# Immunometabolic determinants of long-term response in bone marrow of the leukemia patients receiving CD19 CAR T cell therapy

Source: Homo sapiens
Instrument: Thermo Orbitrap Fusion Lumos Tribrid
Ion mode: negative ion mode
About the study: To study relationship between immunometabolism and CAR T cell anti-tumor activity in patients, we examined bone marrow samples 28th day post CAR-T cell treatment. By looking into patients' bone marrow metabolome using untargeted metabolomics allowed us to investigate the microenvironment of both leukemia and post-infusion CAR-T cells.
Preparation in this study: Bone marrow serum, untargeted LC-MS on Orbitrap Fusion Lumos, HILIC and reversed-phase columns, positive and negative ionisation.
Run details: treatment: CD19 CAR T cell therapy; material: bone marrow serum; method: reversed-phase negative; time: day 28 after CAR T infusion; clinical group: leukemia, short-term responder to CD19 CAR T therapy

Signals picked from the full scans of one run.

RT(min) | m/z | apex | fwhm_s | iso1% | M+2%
1.61 | 289.9369 | 6.0e5 | 6 | - | -
1.61 | 213.0016 | 2.0e5 | 6 | - | -
1.62 | 283.9330 | 1.0e6 | 8 | - | -
1.62 | 467.0916 | 5.6e5 | 2 | - | -
1.62 | 279.9079 | 4.7e5 | 6 | - | -
1.62 | 285.0143 | 3.9e5 | 8 | - | -
1.62 | 319.9099 | 2.9e5 | 5 | - | -
1.62 | 252.9471 | 2.2e5 | 5 | - | -
1.62 | 122.8942 | 2.1e5 | 9 | - | -
1.63 | 160.8422 | 3.1e5 | 3 | - | -
1.63 | 199.8049 | 2.7e5 | 2 | - | -
1.64 | 117.9287 | 5.4e5 | 89 | - | -
1.64 | 288.8770 | 4.1e5 | 4 | - | -
1.64 | 290.8740 | 3.8e5 | 4 | - | -
1.64 | 129.0194 | 2.7e5 | 10 | - | -
1.65 | 281.0359 | 1.4e6 | 2 | - | -
1.65 | 289.0678 | 1.1e6 | 3 | - | -
1.65 | 185.9940 | 1.0e6 | 3 | - | -
1.65 | 429.0305 | 8.9e5 | 3 | - | -
1.65 | 238.0253 | 8.6e5 | 2 | - | -
1.65 | 196.0227 | 7.9e5 | 3 | - | -
1.65 | 346.0695 | 6.3e5 | 2 | - | -
1.65 | 579.0701 | 5.1e5 | 2 | - | -
1.65 | 187.9911 | 3.0e5 | 2 | - | -
1.65 | 227.9605 | 2.9e5 | 3 | - | -
1.65 | 311.0499 | 2.7e5 | 2 | - | -
1.65 | 425.0055 | 2.5e5 | 2 | - | -
1.65 | 342.0442 | 2.5e5 | 2 | - | -
1.65 | 235.9681 | 2.4e5 | 3 | - | -
1.65 | 133.0506 | 2.3e5 | 3 | - | -
1.65 | 368.0515 | 2.1e5 | 3 | - | -
1.66 | 383.1225 | 1.5e6 | 2 | - | -
1.66 | 248.0541 | 1.2e6 | 3 | 10 | -
1.66 | 331.0913 | 1.0e6 | 2 | - | -
1.66 | 279.0597 | 8.7e5 | 2 | - | -
1.66 | 334.0049 | 4.2e5 | 3 | - | -
1.66 | 516.0740 | 3.7e5 | 2 | - | -
1.66 | 247.9847 | 3.2e5 | 2 | - | -
1.66 | 495.0198 | 3.0e5 | 2 | - | -
1.66 | 371.0364 | 2.9e5 | 2 | - | -
1.66 | 286.1747 | 2.6e5 | 2 | - | -
1.66 | 264.0102 | 2.2e5 | 3 | - | -
1.67 | 302.0508 | 7.0e5 | 3 | - | -
1.67 | 354.0820 | 3.6e5 | 2 | - | -
1.67 | 280.0688 | 3.3e5 | 2 | - | -
1.67 | 386.0598 | 2.4e5 | 5 | - | -
1.68 | 369.0600 | 5.2e5 | 3 | - | -
1.68 | 212.9108 | 3.1e5 | 8 | - | -
1.68 | 507.8755 | 2.9e5 | 3 | - | -
1.68 | 411.8936 | 2.5e5 | 3 | - | -
1.68 | 365.0350 | 2.1e5 | 2 | - | -
1.69 | 152.0232 | 9.5e5 | 3 | - | -
1.69 | 208.9847 | 9.0e5 | 3 | - | -
1.69 | 219.0136 | 7.2e5 | 3 | - | -
1.69 | 478.9223 | 7.2e5 | 4 | - | -
1.69 | 250.9514 | 6.6e5 | 3 | - | -
1.69 | 304.9645 | 6.3e5 | 2 | - | -
1.69 | 382.9400 | 5.6e5 | 5 | - | -
1.69 | 270.9754 | 5.2e5 | 2 | - | -
1.69 | 351.8434 | 4.6e5 | 5 | - | -
1.69 | 287.0010 | 4.4e5 | 2 | - | -
1.69 | 341.9542 | 3.5e5 | 2 | - | -
1.69 | 160.0616 | 3.3e5 | 3 | - | -
1.69 | 518.0102 | 3.2e5 | 3 | - | -
1.69 | 210.9818 | 2.8e5 | 3 | - | -
1.69 | 353.8404 | 2.5e5 | 5 | - | -
1.69 | 280.9839 | 2.3e5 | 2 | - | -
1.69 | 290.9440 | 2.1e5 | 3 | - | -
1.69 | 187.0029 | 2.1e5 | 3 | - | -
1.69 | 429.8596 | 2.0e5 | 3 | - | -
1.70 | 402.8988 | 3.5e5 | 4 | - | -
1.70 | 410.9352 | 3.2e5 | 5 | - | -
1.70 | 538.8735 | 2.8e5 | 4 | 25 | -
1.71 | 309.9011 | 2.6e5 | 5 | - | -
1.72 | 121.0444 | 8.4e5 | 2 | - | -
1.72 | 384.9354 | 5.4e5 | 5 | - | -
1.72 | 207.9312 | 3.8e5 | 6 | - | -
1.72 | 225.8974 | 3.3e5 | 5 | - | -
1.72 | 180.9732 | 3.2e5 | 7 | - | -
1.72 | 145.9309 | 3.1e5 | 6 | - | -
1.72 | 215.8685 | 2.6e5 | 4 | - | -
1.73 | 273.8272 | 1.3e6 | 6 | - | -
1.73 | 235.9262 | 1.2e6 | 6 | - | -
1.73 | 275.8241 | 1.2e6 | 6 | - | -
1.73 | 174.9561 | 5.1e5 | 6 | - | -
1.73 | 207.8368 | 4.2e5 | 5 | - | -
1.73 | 277.8211 | 4.0e5 | 6 | - | -
1.73 | 170.9415 | 3.0e5 | 6 | - | -
1.73 | 219.8455 | 3.0e5 | 5 | - | -
1.73 | 266.9237 | 2.6e5 | 6 | - | -
1.73 | 333.8386 | 2.1e5 | 5 | - | -
1.74 | 257.8192 | 8.6e5 | 5 | - | -
1.74 | 255.8222 | 8.4e5 | 5 | - | -
1.74 | 160.8421 | 5.6e5 | 5 | - | -
1.74 | 162.8391 | 5.3e5 | 6 | - | -
1.74 | 112.9921 | 4.8e5 | 6 | - | -
1.74 | 188.9077 | 3.4e5 | 5 | - | -
1.74 | 259.8162 | 3.1e5 | 5 | - | -
1.74 | 172.9372 | 3.0e5 | 7 | - | -
1.74 | 197.9402 | 2.1e5 | 6 | - | -
1.75 | 112.9906 | 9.3e5 | 8 | - | -
1.75 | 320.0625 | 9.0e5 | 4 | 13 | -
1.75 | 302.0519 | 6.1e5 | 4 | 13 | -
1.75 | 342.0444 | 3.1e5 | 5 | 13 | -
1.77 | 189.0405 | 1.2e6 | 3 | 7 | -
1.77 | 201.8021 | 4.3e5 | 6 | - | -
1.77 | 211.0139 | 3.2e5 | 4 | - | -
1.77 | 313.9056 | 2.4e5 | 3 | - | -
1.77 | 193.8156 | 2.2e5 | 6 | - | -
1.78 | 179.0031 | 6.2e5 | 7 | - | -
1.78 | 218.9484 | 4.6e5 | 7 | - | -
1.78 | 102.0276 | 4.1e5 | 2 | - | -
1.78 | 255.9381 | 2.8e5 | 8 | - | -
1.78 | 257.0193 | 2.8e5 | 4 | - | -
1.78 | 143.0264 | 2.3e5 | 6 | - | -
1.78 | 181.0002 | 2.1e5 | 7 | - | -
1.79 | 117.0193 | 3.2e5 | 2 | - | -
1.79 | 220.9454 | 2.1e5 | 6 | - | -
1.80 | 287.0601 | 1.2e6 | 4 | 10 | -
1.80 | 327.0055 | 1.1e6 | 4 | 11 | 7
1.80 | 488.0288 | 5.9e5 | 5 | 17 | -
1.80 | 440.0416 | 5.7e5 | 3 | 17 | -
1.80 | 309.0422 | 4.6e5 | 5 | - | -
1.80 | 267.0542 | 4.4e5 | 4 | 10 | -
1.80 | 153.8686 | 4.0e5 | 15 | - | -
1.80 | 462.0237 | 3.9e5 | 4 | 24 | -
1.80 | 339.0786 | 3.6e5 | 5 | - | -
1.80 | 527.9740 | 2.9e5 | 5 | 33 | -
1.80 | 245.1143 | 2.7e5 | 3 | - | -
1.80 | 249.9034 | 2.4e5 | 5 | - | -
1.80 | 155.8657 | 2.3e5 | 8 | - | -
1.80 | 294.0122 | 2.3e5 | 4 | - | -
1.80 | 457.0522 | 2.1e5 | 3 | - | -
1.80 | 353.9664 | 2.1e5 | 5 | - | -
1.80 | 285.8801 | 1.3e6 | 5 | 6 | 11
1.80 | 220.9696 | 1.2e6 | 5 | - | -
1.80 | 102.0276 | 9.7e5 | 2 | 6 | -
1.80 | 239.9437 | 9.0e5 | 3 | 10 | 35
1.80 | 202.9779 | 5.7e5 | 5 | - | -
1.80 | 203.9669 | 5.0e5 | 4 | - | -
1.80 | 297.0151 | 5.0e5 | 3 | - | -
1.80 | 409.1121 | 4.5e5 | 4 | - | -
1.80 | 403.0951 | 4.3e5 | 3 | - | -
1.80 | 331.9846 | 4.3e5 | 4 | - | -
1.80 | 281.0430 | 4.0e5 | 4 | - | -
1.80 | 264.0718 | 4.0e5 | 4 | - | -
1.80 | 303.0262 | 3.9e5 | 4 | - | -
1.80 | 260.9622 | 3.4e5 | 5 | - | -
1.80 | 471.0392 | 3.1e5 | 3 | - | -
1.80 | 279.8906 | 2.9e5 | 5 | - | -
1.80 | 304.0276 | 2.6e5 | 3 | - | -
1.80 | 318.9976 | 2.4e5 | 5 | - | -
1.80 | 299.0160 | 2.3e5 | 3 | - | -
1.80 | 200.9828 | 2.3e5 | 5 | - | -
1.80 | 479.9870 | 2.2e5 | 3 | - | -
1.81 | 271.9233 | 8.1e5 | 5 | - | -
1.81 | 280.9390 | 6.0e5 | 5 | 13 | 21
1.81 | 262.9757 | 4.7e5 | 6 | - | -
1.81 | 119.0321 | 4.1e5 | 4 | - | -
1.81 | 210.9404 | 2.9e5 | 7 | - | -
1.82 | 265.9668 | 8.7e5 | 7 | 8 | -
1.82 | 302.9212 | 3.1e5 | 6 | - | -
1.82 | 261.0530 | 2.9e5 | 3 | - | -
1.83 | 189.0320 | 5.3e5 | 7 | - | -
1.83 | 204.9968 | 2.4e5 | 7 | - | -
1.84 | 432.9679 | 5.0e5 | 19 | - | -
1.85 | 314.0667 | 2.9e5 | 5 | 19 | -
1.85 | 463.9446 | 2.1e5 | 19 | - | -
1.87 | 173.0092 | 8.9e5 | 4 | 7 | -
1.87 | 129.0193 | 4.2e5 | 5 | - | -
1.88 | 284.0255 | 7.7e5 | 3 | 9 | -
1.88 | 289.9821 | 5.4e5 | 4 | - | -
1.88 | 216.9094 | 5.4e5 | 15 | - | -
1.88 | 194.9276 | 2.5e5 | 14 | - | -
1.89 | 164.9475 | 3.4e5 | 23 | - | -
1.89 | 196.8852 | 3.0e5 | 20 | - | -
1.89 | 154.9188 | 2.6e5 | 16 | - | -
1.89 | 162.8935 | 2.2e5 | 217 | - | -
1.90 | 115.9207 | 3.4e5 | 44 | - | -
1.90 | 255.8222 | 1.5e6 | 9 | - | -
1.90 | 259.8161 | 5.2e5 | 10 | - | -
1.91 | 219.8455 | 6.0e5 | 10 | - | -
1.93 | 257.8192 | 1.4e6 | 11 | - | -
1.93 | 160.8421 | 8.4e5 | 13 | - | -
1.93 | 162.8392 | 8.0e5 | 13 | - | -
1.93 | 241.8827 | 5.3e5 | 13 | - | -
1.93 | 127.8703 | 2.2e5 | 9 | - | -
1.95 | 205.8397 | 1.0e6 | 7 | - | -
1.95 | 207.8367 | 9.4e5 | 8 | - | -
1.95 | 204.8928 | 8.1e5 | 13 | - | -
1.95 | 215.8685 | 4.9e5 | 8 | - | -
1.95 | 125.8732 | 3.6e5 | 10 | - | -
1.95 | 217.8656 | 3.3e5 | 8 | - | -
1.95 | 209.8338 | 2.9e5 | 8 | - | -
1.95 | 164.8362 | 2.3e5 | 14 | - | -
1.96 | 221.8425 | 3.8e5 | 10 | - | -
2.00 | 130.0510 | 6.9e5 | 4 | 5 | -
2.01 | 227.9050 | 7.3e5 | 4 | - | -
2.01 | 229.9020 | 4.5e5 | 4 | - | -
2.01 | 282.0053 | 2.4e5 | 5 | - | -
2.01 | 224.0790 | 1.1e6 | 5 | 9 | -
2.01 | 247.9625 | 4.5e5 | 4 | - | -
2.01 | 210.9727 | 3.5e5 | 4 | - | -
2.02 | 171.0276 | 3.7e5 | 4 | - | -
2.02 | 185.9626 | 2.6e5 | 4 | - | -
2.07 | 289.9820 | 1.1e6 | 4 | 8 | 12
2.07 | 412.0612 | 6.4e5 | 4 | 15 | -
2.07 | 130.0873 | 5.1e5 | 4 | - | -
2.07 | 258.0263 | 4.6e5 | 4 | - | -
2.07 | 369.1146 | 4.5e5 | 3 | 20 | -
2.07 | 273.9967 | 4.1e5 | 5 | 14 | 37
2.07 | 360.0991 | 2.8e5 | 4 | - | -
2.07 | 357.9694 | 2.6e5 | 5 | 16 | -
2.07 | 406.1048 | 2.4e5 | 3 | 19 | -
2.07 | 275.0097 | 2.2e5 | 5 | - | -
2.07 | 123.9464 | 2.1e5 | 5 | - | -
2.08 | 216.0335 | 1.0e6 | 3 | 8 | 4
2.08 | 256.0307 | 4.5e5 | 4 | - | -
2.08 | 276.0174 | 3.9e5 | 5 | - | -
2.08 | 238.0201 | 3.5e5 | 5 | - | -
2.08 | 282.0301 | 3.2e5 | 5 | - | -
2.08 | 283.0293 | 2.9e5 | 5 | - | -
2.08 | 334.0082 | 2.8e5 | 5 | 16 | -
2.09 | 129.0557 | 2.3e5 | 124 | - | -
2.15 | 219.8455 | 5.6e5 | 28 | - | -
2.16 | 195.8111 | 1.5e6 | 7 | - | -
2.16 | 255.8223 | 1.1e6 | 27 | - | -
2.16 | 257.8192 | 1.1e6 | 22 | - | -
2.16 | 205.8398 | 9.5e5 | 26 | - | -
2.16 | 207.8367 | 9.2e5 | 26 | - | -
2.16 | 215.8685 | 5.7e5 | 28 | - | -
2.16 | 225.8974 | 4.8e5 | 30 | - | -
2.16 | 217.8656 | 4.0e5 | 27 | - | -
2.16 | 125.8732 | 3.8e5 | 68 | - | -
2.16 | 221.8425 | 3.5e5 | 28 | - | -
2.16 | 157.8631 | 3.5e5 | 51 | - | -
2.16 | 259.8162 | 3.2e5 | 27 | - | -
2.16 | 209.8338 | 3.1e5 | 26 | - | -
2.16 | 127.8703 | 2.3e5 | 68 | - | -
2.16 | 135.9021 | 2.1e5 | 102 | - | -
2.16 | 159.8602 | 2.0e5 | 53 | - | -
2.22 | 265.8509 | 2.2e5 | 28 | - | -
2.24 | 161.0456 | 2.4e5 | 155 | - | -
2.26 | 247.9626 | 4.6e5 | 4 | - | -
2.26 | 229.9020 | 3.9e5 | 4 | - | -
2.26 | 171.0276 | 3.9e5 | 4 | - | -
2.27 | 227.9050 | 6.5e5 | 4 | - | -
2.27 | 210.9727 | 5.2e5 | 4 | - | -
2.38 | 229.8743 | 2.1e5 | 29 | - | -
2.53 | 219.0775 | 2.2e5 | 4 | - | -
2.55 | 103.0401 | 2.9e5 | 3 | - | -
2.60 | 171.0276 | 1.0e6 | 6 | 6 | -
2.60 | 103.0401 | 6.8e5 | 5 | 6 | 4
2.60 | 229.0694 | 5.4e5 | 4 | 8 | -
2.60 | 284.9731 | 4.5e5 | 6 | 9 | 16
2.60 | 227.9050 | 4.4e5 | 6 | - | -
2.60 | 247.9625 | 4.3e5 | 6 | - | -
2.60 | 160.9988 | 3.2e5 | 5 | - | -
2.60 | 229.9020 | 2.9e5 | 6 | - | -
2.60 | 210.9727 | 1.3e6 | 5 | 3 | 8
2.60 | 297.0097 | 5.2e5 | 4 | 11 | 7
2.60 | 259.9988 | 4.4e5 | 4 | - | -
2.60 | 232.9980 | 3.6e5 | 6 | 8 | -
2.61 | 271.9993 | 4.5e5 | 4 | 13 | -
2.61 | 185.9626 | 3.5e5 | 6 | - | -
2.61 | 258.9739 | 2.2e5 | 6 | - | -
2.65 | 257.0350 | 9.5e5 | 5 | 9 | 5
2.66 | 279.0168 | 2.2e5 | 5 | - | -
2.75 | 197.8081 | 8.7e5 | 16 | - | -
2.75 | 205.8398 | 7.1e5 | 52 | - | -
2.75 | 207.8368 | 7.0e5 | 56 | - | -
2.75 | 195.8111 | 6.9e5 | 16 | - | -
2.75 | 199.8050 | 4.0e5 | 25 | - | -
2.75 | 209.8338 | 2.2e5 | 55 | - | -
2.76 | 239.9031 | 4.0e5 | 121 | - | -
2.77 | 215.8685 | 5.0e5 | 85 | - | -
2.77 | 267.0735 | 2.7e5 | 5 | 11 | -
2.82 | 217.8656 | 3.4e5 | 85 | - | -
2.90 | 273.0745 | 8.2e5 | 7 | 9 | -
3.04 | 181.0368 | 4.4e5 | 5 | 8 | -
3.15 | 188.9077 | 6.0e5 | 119 | - | -
3.15 | 190.9047 | 2.4e5 | 119 | - | -
3.19 | 315.8641 | 3.6e5 | 90 | - | -
3.28 | 114.9517 | 7.5e5 | 100 | - | -
3.42 | 121.0445 | 2.9e5 | 128 | - | -
3.50 | 146.9387 | 3.7e5 | 123 | - | -
3.65 | 348.0702 | 6.0e5 | 8 | 15 | -
3.68 | 434.0213 | 4.9e5 | 7 | 21 | -
3.68 | 471.0109 | 2.3e5 | 8 | 22 | -
3.79 | 114.9517 | 7.5e5 | 14 | - | -
3.81 | 334.9115 | 2.5e5 | 91 | - | -
3.84 | 115.0401 | 2.0e5 | 4 | - | -
3.85 | 365.1355 | 2.7e5 | 6 | 17 | -
4.02 | 268.9782 | 2.6e5 | 10 | 9 | -
4.03 | 183.0276 | 2.3e5 | 10 | - | -
4.15 | 117.0557 | 2.5e5 | 9 | - | -
4.15 | 308.9847 | 2.1e5 | 8 | - | -
4.16 | 164.0718 | 1.1e6 | 6 | - | -
4.16 | 438.0875 | 9.0e5 | 5 | - | -
4.16 | 439.0904 | 8.0e5 | 5 | 19 | 6
4.16 | 233.0626 | 6.7e5 | 7 | 8 | -
4.16 | 293.0142 | 4.9e5 | 8 | 9 | -
4.16 | 291.0185 | 4.1e5 | 8 | 12 | -
4.16 | 232.0592 | 4.1e5 | 8 | - | -
4.16 | 430.0768 | 3.8e5 | 5 | - | -
4.16 | 273.0077 | 3.7e5 | 8 | 9 | -
4.16 | 295.0332 | 3.6e5 | 8 | 11 | -
4.16 | 292.0109 | 3.6e5 | 7 | - | -
4.16 | 368.9953 | 3.4e5 | 9 | 16 | 13
4.16 | 317.0172 | 3.3e5 | 9 | - | -
4.16 | 429.0721 | 3.2e5 | 5 | - | -
4.16 | 311.0055 | 2.8e5 | 10 | - | -
4.16 | 290.0152 | 2.6e5 | 8 | - | -
4.16 | 294.0299 | 2.5e5 | 8 | - | -
4.16 | 437.0845 | 2.4e5 | 5 | - | -
4.16 | 367.9926 | 2.3e5 | 9 | - | -
4.16 | 272.0044 | 2.3e5 | 9 | - | -
4.16 | 316.0149 | 2.1e5 | 8 | - | -
4.17 | 387.0008 | 3.0e5 | 11 | 17 | -
4.27 | 114.9517 | 7.6e5 | 18 | - | -
4.32 | 283.0684 | 5.5e5 | 10 | 10 | -
4.55 | 162.8392 | 4.6e5 | 90 | - | -
4.55 | 255.8223 | 3.6e5 | 72 | - | -
4.55 | 257.8193 | 3.3e5 | 88 | - | -
4.58 | 144.9424 | 2.8e5 | 218 | - | -
4.59 | 190.9047 | 2.2e5 | 91 | - | -
4.77 | 172.9373 | 1.4e6 | 218 | 2 | -
4.77 | 202.9133 | 4.6e5 | 92 | - | -
4.77 | 160.8422 | 4.6e5 | 73 | - | -
4.77 | 205.8398 | 4.2e5 | 55 | - | -
4.77 | 207.8368 | 4.2e5 | 55 | - | -
4.77 | 197.8082 | 4.0e5 | 49 | - | -
4.77 | 278.8742 | 4.0e5 | 90 | 19 | -
4.77 | 315.8642 | 3.4e5 | 92 | - | -
4.77 | 195.8112 | 3.2e5 | 49 | - | -
4.78 | 248.9189 | 7.3e5 | 93 | - | -
4.78 | 188.9077 | 6.0e5 | 91 | - | -
4.78 | 215.8686 | 3.3e5 | 88 | - | -
4.82 | 116.9473 | 2.2e5 | 217 | - | -
4.85 | 217.8656 | 2.4e5 | 72 | - | -
4.91 | 171.9413 | 2.3e5 | 218 | - | -
5.00 | 246.0079 | 7.7e5 | 9 | 9 | -
5.02 | 114.9517 | 9.0e5 | 88 | - | -
5.08 | 352.8748 | 2.5e5 | 91 | - | -
5.13 | 587.1263 | 1.2e6 | 2 | 20 | 5
5.14 | 197.9403 | 9.7e5 | 141 | - | -
5.14 | 142.9466 | 5.3e5 | 142 | - | -
5.14 | 571.1311 | 4.6e5 | 3 | 25 | -
5.17 | 293.1146 | 2.5e5 | 3 | 16 | -
5.18 | 1145.4825 | 4.8e5 | 2 | 114 | -
5.20 | 328.8947 | 2.3e5 | 93 | - | -
5.23 | 196.9412 | 1.0e6 | 254 | - | -
5.24 | 200.9332 | 7.3e5 | 94 | - | -
5.24 | 225.8975 | 3.3e5 | 92 | - | -
5.24 | 334.9115 | 2.9e5 | 92 | 10 | 9
5.27 | 611.1382 | 2.1e5 | 3 | - | -
5.28 | 934.8736 | 3.1e5 | 2 | 93 | -
5.28 | 457.5863 | 2.6e5 | 2 | - | -
5.29 | 199.9363 | 6.2e5 | 248 | - | -
5.30 | 154.9466 | 3.5e5 | 256 | - | -
5.30 | 309.1096 | 3.5e5 | 3 | 15 | -
5.31 | 465.5834 | 2.2e5 | 3 | 45 | -
5.32 | 559.2735 | 4.4e5 | 3 | 24 | -
5.33 | 572.1151 | 3.8e5 | 2 | - | -
5.35 | 284.0888 | 2.1e5 | 3 | - | -
5.38 | 588.1105 | 2.7e5 | 2 | - | -
5.39 | 870.8253 | 2.3e5 | 2 | 88 | -
5.41 | 428.0774 | 8.5e5 | 3 | 18 | -
5.42 | 227.1039 | 2.2e5 | 3 | - | -
5.43 | 117.0558 | 3.3e5 | 5 | - | -
5.43 | 331.1415 | 2.7e5 | 2 | - | -
5.43 | 245.1144 | 2.6e5 | 3 | - | -
5.44 | 224.0542 | 2.4e5 | 3 | - | -
5.44 | 965.4086 | 2.1e5 | 2 | - | -
5.44 | 184.0616 | 6.7e5 | 3 | 9 | -
5.44 | 316.0513 | 6.5e5 | 2 | 12 | -
5.44 | 416.0112 | 6.2e5 | 2 | 15 | -
5.44 | 525.1235 | 6.0e5 | 2 | 21 | -
5.44 | 430.0056 | 4.8e5 | 3 | 14 | 40
5.44 | 178.9779 | 4.4e5 | 313 | - | -
5.44 | 319.0207 | 3.2e5 | 2 | - | -
5.44 | 547.9672 | 3.1e5 | 3 | 25 | -
5.44 | 368.0494 | 2.7e5 | 3 | - | -
5.44 | 462.0166 | 2.7e5 | 2 | - | -
5.44 | 483.9983 | 2.7e5 | 3 | 20 | -
5.44 | 396.0445 | 2.5e5 | 2 | - | -
5.44 | 593.9732 | 2.5e5 | 2 | - | -
5.44 | 593.1113 | 2.4e5 | 2 | - | -
5.44 | 434.0215 | 2.2e5 | 3 | - | -
5.45 | 556.0816 | 3.4e5 | 8 | 25 | 12
5.45 | 533.2580 | 3.1e5 | 2 | - | -
5.47 | 279.0986 | 8.7e5 | 3 | 14 | -
5.47 | 908.3876 | 2.8e5 | 3 | 43 | -
5.47 | 616.3321 | 2.4e5 | 2 | 30 | -
5.49 | 872.3760 | 5.3e5 | 2 | 40 | -
5.49 | 824.3806 | 2.4e5 | 2 | - | -
5.50 | 298.0005 | 3.0e5 | 3 | - | -
5.51 | 150.0561 | 1.2e6 | 4 | 9 | -
5.51 | 383.9511 | 3.2e5 | 4 | 20 | 11
5.51 | 483.0153 | 2.2e5 | 3 | - | -
